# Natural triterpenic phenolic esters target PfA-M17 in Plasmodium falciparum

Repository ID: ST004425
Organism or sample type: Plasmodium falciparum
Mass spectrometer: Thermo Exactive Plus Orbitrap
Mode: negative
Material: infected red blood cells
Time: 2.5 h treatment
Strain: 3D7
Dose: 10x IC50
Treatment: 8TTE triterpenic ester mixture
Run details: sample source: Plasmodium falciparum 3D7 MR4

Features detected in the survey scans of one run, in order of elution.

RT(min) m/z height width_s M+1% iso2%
19.34 567.473 1.7e6 6 36 -
19.34 442.317 1.5e6 7 26 -
19.34 342.219 1.1e6 5 - -
19.34 470.395 8.8e5 6 - -
19.34 293.223 7.9e5 6 - -
19.34 522.343 6.1e5 3 - -
19.34 512.358 5.9e5 6 - -
19.34 348.200 5.5e5 5 - -
19.34 559.374 2.3e6 3 38 -
19.34 311.198 7.7e5 6 - -
19.34 350.280 7.0e5 8 - -
19.34 395.327 6.0e5 7 - -
19.34 256.228 6.0e5 4 - -
19.35 537.390 2.4e6 7 33 -
19.35 474.390 1.8e6 6 23 -
19.35 583.432 1.1e6 7 31 -
19.35 424.343 9.9e5 6 - -
19.35 578.416 9.3e5 5 34 -
19.35 543.401 9.1e5 4 - -
19.35 413.338 7.2e5 6 - -
19.35 302.233 6.7e5 8 - -
19.35 493.364 6.5e5 6 - -
19.36 266.212 3.9e6 4 17 -
19.36 524.406 1.8e6 4 28 -
19.36 389.257 1.4e6 4 - -
19.36 302.189 1.3e6 4 22 -
19.36 357.191 5.2e5 4 - -
19.37 254.176 4.7e6 5 15 -
19.37 425.265 1.9e6 5 23 -
19.37 328.249 1.8e6 5 20 -
19.37 450.346 1.2e6 4 - -
19.37 388.270 9.6e5 5 - -
19.37 351.205 9.4e5 3 - -
19.37 349.226 9.2e5 5 - -
19.37 538.422 6.5e5 4 - -
19.37 520.364 5.8e5 3 - -
19.37 267.207 5.6e5 5 - -
19.37 409.343 5.4e5 12 - -
19.38 317.200 4.0e6 3 15 32
19.38 369.275 2.2e6 6 21 -
19.38 290.197 2.1e6 21 - -
19.38 336.194 9.2e5 5 - -
19.38 508.375 8.1e5 4 - -
19.38 308.186 7.9e5 21 - -
19.38 324.194 6.0e5 3 - -
19.38 553.422 5.6e5 6 - -
19.38 411.249 5.4e5 19 - -
19.39 288.218 2.8e6 5 17 -
19.39 325.249 2.0e6 4 20 -
19.39 293.187 1.5e6 6 - -
19.39 382.223 8.3e5 16 - -
19.39 480.344 7.8e5 5 - -
19.39 391.273 7.0e5 4 - -
19.39 301.205 5.9e5 3 - -
19.40 352.212 1.0e6 6 - -
19.40 322.202 9.0e5 29 - -
19.40 250.181 6.6e5 7 - -
19.41 609.520 4.5e6 6 44 -
19.41 608.536 4.0e6 4 42 -
19.41 415.317 2.6e6 7 26 -
19.41 326.295 2.1e6 2 - -
19.41 627.531 2.0e6 4 41 -
19.41 432.330 9.4e5 7 - -
19.41 583.505 7.1e5 6 - -
19.41 559.327 6.4e5 4 - -
19.41 592.541 6.1e5 3 - -
19.41 782.636 6.1e5 5 44 -
19.41 587.500 5.6e5 3 - -
19.41 581.489 5.2e5 4 - -
19.42 647.536 1.4e6 4 39 -
19.42 649.490 1.2e6 4 - -
19.42 333.218 8.8e5 6 - -
19.42 576.401 8.2e5 6 - -
19.42 607.505 7.5e5 6 46 -
19.42 656.485 6.7e5 6 - -
19.42 683.495 6.2e5 4 - -
19.43 624.531 1.1e6 5 36 -
19.43 537.463 6.0e5 5 - -
19.44 387.327 5.1e6 6 20 98
19.44 386.327 3.5e6 4 - -
19.44 668.484 1.9e6 4 32 -
19.44 694.573 1.6e6 4 47 -
19.44 362.283 1.3e6 6 22 33
19.44 723.563 1.3e6 4 41 -
19.44 611.536 1.3e6 4 40 -
19.44 402.340 1.2e6 8 33 -
19.44 555.473 1.0e6 6 - -
19.44 688.489 8.3e5 4 - -
19.44 610.552 8.0e5 6 42 -
19.44 716.532 7.6e5 4 43 -
19.44 597.520 7.2e5 6 - -
19.44 721.548 6.8e5 5 44 -
19.44 739.558 6.6e5 5 - -
19.44 664.453 6.2e5 5 - -
19.44 408.309 6.1e5 7 - -
19.44 640.526 5.7e5 5 - -
19.44 707.494 5.3e5 4 - -
19.45 313.213 3.5e6 8 19 -
19.45 357.275 3.2e6 6 25 -
19.45 329.244 2.8e6 9 16 -
19.45 320.223 2.8e6 6 20 -
19.45 356.208 2.7e6 7 20 -
19.45 363.229 2.2e6 6 20 -
19.45 652.491 1.5e6 4 32 -
19.45 665.485 1.2e6 4 32 -
19.45 665.521 1.0e6 4 37 -
19.45 666.469 1.0e6 11 46 -
19.45 719.531 9.8e5 5 44 -
19.45 579.473 8.4e5 4 37 -
19.45 543.223 8.2e5 4 - -
19.45 690.505 7.2e5 4 - -
19.45 553.458 6.9e5 6 - -
19.45 681.479 6.7e5 4 - -
19.45 429.277 6.7e5 4 - -
19.45 623.499 6.6e5 4 - -
19.45 723.527 5.9e5 4 - -
19.46 667.500 4.8e6 5 39 9
19.46 568.432 2.0e6 3 30 -
19.46 527.478 1.7e6 3 34 -
19.46 716.484 1.6e6 4 43 -
19.46 681.516 1.5e6 5 47 -
19.46 634.479 1.2e6 4 40 -
19.46 336.217 1.2e6 3 - -
19.46 472.287 1.0e6 6 - -
19.46 336.254 7.1e5 6 - -
19.46 485.432 5.8e5 6 - -
19.47 260.186 5.0e6 4 14 14
19.47 294.218 4.2e6 4 19 -
19.47 593.525 2.5e6 4 40 -
19.47 408.238 2.0e6 5 22 -
19.47 473.284 2.0e6 6 20 -
19.47 662.583 1.1e6 5 38 -
19.47 543.473 1.0e6 4 - -
19.47 663.469 8.7e5 4 42 -
19.47 403.236 8.2e5 6 - -
19.47 431.312 6.3e5 18 - -
19.47 614.437 5.7e5 6 - -
19.47 349.189 5.5e5 9 - -
19.48 435.286 3.2e6 6 26 -
19.48 703.537 2.0e6 4 38 -
19.48 417.333 9.4e5 5 - -
19.48 691.499 7.2e5 6 - -
19.48 483.380 5.8e5 6 - -
19.48 295.202 4.6e6 7 16 -
19.48 325.202 2.6e6 10 - -
19.49 263.212 8.3e5 5 - -
19.49 373.243 5.8e5 5 - -
19.50 335.270 5.5e6 5 21 -
19.50 401.337 3.3e6 7 - -
19.50 355.223 1.4e6 7 18 -
19.50 447.134 1.1e6 4 - -
19.50 384.275 9.1e5 5 - -
19.50 359.211 8.7e5 5 - -
19.50 372.249 8.5e5 8 - -
19.50 355.296 7.6e5 7 - -
19.51 636.531 4.1e6 4 44 7
19.51 300.237 3.1e6 22 - -
19.51 323.234 2.9e6 6 20 -
19.51 526.385 1.4e6 4 28 -
19.51 470.396 7.0e5 7 - -
19.51 605.427 6.2e5 3 - -
19.51 702.505 5.3e5 4 - -
19.52 536.370 3.6e6 4 32 -
19.52 609.458 3.3e6 4 36 -
19.52 294.207 2.4e6 6 21 -
19.52 280.179 1.5e6 4 - -
19.52 634.442 1.1e6 3 - -
19.52 395.255 8.7e5 39 - -
19.52 552.401 8.0e5 6 - -
19.52 606.411 8.0e5 4 - -
19.52 451.317 6.4e5 5 - -
19.52 336.229 6.0e5 4 - -
19.52 469.328 6.0e5 5 - -
19.52 483.307 5.6e5 6 - -
19.53 355.260 2.6e6 11 21 -
19.53 409.270 2.3e6 6 20 -
19.53 620.426 1.7e6 4 40 -
19.53 349.249 1.5e6 8 23 -
19.53 590.417 1.2e6 4 42 -
19.53 441.405 9.4e5 5 32 -
19.53 265.181 6.4e5 7 - -
19.54 286.202 3.1e6 6 19 -
19.54 318.228 2.4e6 6 19 -
19.54 644.463 1.2e6 4 37 -
19.54 594.411 5.9e5 13 - -
19.54 258.207 5.9e5 5 - -
19.55 566.416 2.8e6 4 33 -
19.55 411.358 2.2e6 5 25 -
19.55 661.552 2.1e6 4 42 -
19.55 316.228 1.5e6 4 - -
19.55 422.291 1.4e6 4 25 -
19.55 565.421 1.1e6 4 - -
19.55 625.515 9.5e5 5 - -
19.55 648.458 8.2e5 8 - -
19.55 622.442 7.2e5 7 - -
19.55 615.437 7.0e5 4 - -
19.55 427.353 6.1e5 8 - -
19.55 364.213 6.0e5 21 - -
19.55 662.474 5.4e5 12 - -
19.56 350.233 4.6e6 6 22 -
